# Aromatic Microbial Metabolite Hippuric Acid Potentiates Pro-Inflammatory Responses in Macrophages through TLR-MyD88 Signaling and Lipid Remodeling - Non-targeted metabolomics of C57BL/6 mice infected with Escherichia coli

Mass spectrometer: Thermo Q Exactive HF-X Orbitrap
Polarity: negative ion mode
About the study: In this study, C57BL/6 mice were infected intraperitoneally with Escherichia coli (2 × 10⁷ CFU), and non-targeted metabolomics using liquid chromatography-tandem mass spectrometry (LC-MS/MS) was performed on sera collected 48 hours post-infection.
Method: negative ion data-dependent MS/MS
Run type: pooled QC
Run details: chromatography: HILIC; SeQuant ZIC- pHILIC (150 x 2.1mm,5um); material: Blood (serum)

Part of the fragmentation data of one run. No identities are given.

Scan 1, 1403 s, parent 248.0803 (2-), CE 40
248.0803,100
184.0018,86
61.9883,14
184.5048,14
176.9951,8
162.8940,7
148.1635,6
82.7559,6
97.5801,5
104.5251,5
155.4760,5
79.0934,5

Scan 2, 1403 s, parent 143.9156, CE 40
99.9259,100
89.0032,70
103.9152,68
60.0086,59

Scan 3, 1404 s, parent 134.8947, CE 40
134.8948,100
90.9235,10
99.9259,7
52.9405,5
65.8919,5

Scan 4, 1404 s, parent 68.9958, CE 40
68.9957,100

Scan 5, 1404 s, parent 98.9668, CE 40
84.9343,100
85.0041,97

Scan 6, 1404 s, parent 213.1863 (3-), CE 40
197.9920,100
213.1862,53
198.9949,4
80.0143,3

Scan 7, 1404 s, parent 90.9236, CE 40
74.9908,100
90.9236,16
59.9670,7

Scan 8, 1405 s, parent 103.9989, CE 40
93.8665,100
101.1879,90
75.5763,87
59.5042,85
67.6522,78

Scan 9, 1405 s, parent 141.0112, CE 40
141.0111,100
78.3822,44

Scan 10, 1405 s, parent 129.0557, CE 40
73.8600,100
51.3272,90
57.2136,88
66.0566,87
101.3587,86

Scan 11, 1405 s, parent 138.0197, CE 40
65.0016,100
55.0060,56

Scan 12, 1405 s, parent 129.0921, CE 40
129.0920,100
67.5849,20
97.3861,19

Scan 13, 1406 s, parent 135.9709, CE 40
135.9712,100
109.9422,44
80.9650,23
62.9297,18

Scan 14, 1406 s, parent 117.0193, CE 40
99.9258,100

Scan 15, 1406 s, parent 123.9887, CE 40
96.3715,100
54.7723,98
94.4117,88

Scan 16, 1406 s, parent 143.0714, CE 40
119.4098,100
102.4541,93
53.1184,93
104.1990,92
65.1236,84
59.4794,83
62.6832,83

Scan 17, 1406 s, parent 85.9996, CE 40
85.9996,100
63.8838,5

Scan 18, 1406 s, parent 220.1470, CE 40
220.1477,100
205.1237,34
148.0529,8
55.0364,1
55.0443,1
113.9853,1
190.1022,1
151.1450,1
116.9294,1

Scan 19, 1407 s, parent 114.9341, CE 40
114.9341,100
97.9314,38
76.5040,3
60.4982,3

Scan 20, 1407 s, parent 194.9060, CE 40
181.0018,100
177.8954,84
135.0087,30
153.0198,14
178.9033,9
125.0244,8
117.9284,7
160.8925,6
107.0140,5
79.0186,3

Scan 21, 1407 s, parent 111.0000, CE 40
111.0002,100
65.9986,40
79.9575,24
60.0136,17

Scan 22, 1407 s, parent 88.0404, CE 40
88.0404,100
52.7876,51
66.0409,48
80.3266,46
62.7307,45

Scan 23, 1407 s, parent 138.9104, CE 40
115.9207,100
138.9108,56
109.0250,15
84.0866,9

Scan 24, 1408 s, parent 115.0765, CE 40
99.9259,100
65.1893,7
66.3976,7
81.0651,7
82.4100,7
55.1547,6
76.5730,6

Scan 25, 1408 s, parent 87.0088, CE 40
78.9592,100
52.7609,48

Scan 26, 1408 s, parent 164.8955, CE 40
164.8957,100
149.0096,80
121.0296,30
74.9907,7
91.0223,4
147.8928,4
136.0539,3
158.8928,3

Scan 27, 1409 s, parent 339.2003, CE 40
339.2005,100
183.0124,45

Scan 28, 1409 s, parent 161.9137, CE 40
115.9208,100
161.9138,15

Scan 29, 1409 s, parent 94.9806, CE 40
77.9696,100
79.5799,3
82.8239,3
73.8068,3

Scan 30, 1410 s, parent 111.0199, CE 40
65.9984,100
111.0202,64
87.9927,36

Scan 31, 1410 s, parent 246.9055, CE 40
246.9058,100
231.1904,5
184.5676,5
72.4974,4

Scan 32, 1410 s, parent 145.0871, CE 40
99.4626,100
124.5782,94
85.5649,93
116.3850,92
89.8338,87
57.0167,86
115.9693,84

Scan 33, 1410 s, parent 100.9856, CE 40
56.9956,100
83.2976,45
99.0170,37
68.4047,30

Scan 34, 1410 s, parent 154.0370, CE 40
127.0261,100
85.0043,51
154.0371,19
88.0003,14
61.9883,13
66.0098,8
105.0353,4

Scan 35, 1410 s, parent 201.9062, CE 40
116.9285,100

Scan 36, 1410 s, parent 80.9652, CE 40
80.9653,100
78.9590,11

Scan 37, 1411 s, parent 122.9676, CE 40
78.9590,100
55.5687,35
55.5088,34
85.3427,34
118.6582,33
84.2118,31
90.5049,31

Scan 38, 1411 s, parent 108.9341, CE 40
90.9236,100
59.6206,18
59.5347,17

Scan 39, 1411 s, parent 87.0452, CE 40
87.0452,100
60.8972,3

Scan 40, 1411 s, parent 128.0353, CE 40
128.0352,100
75.5304,32
59.4471,32
69.1501,29
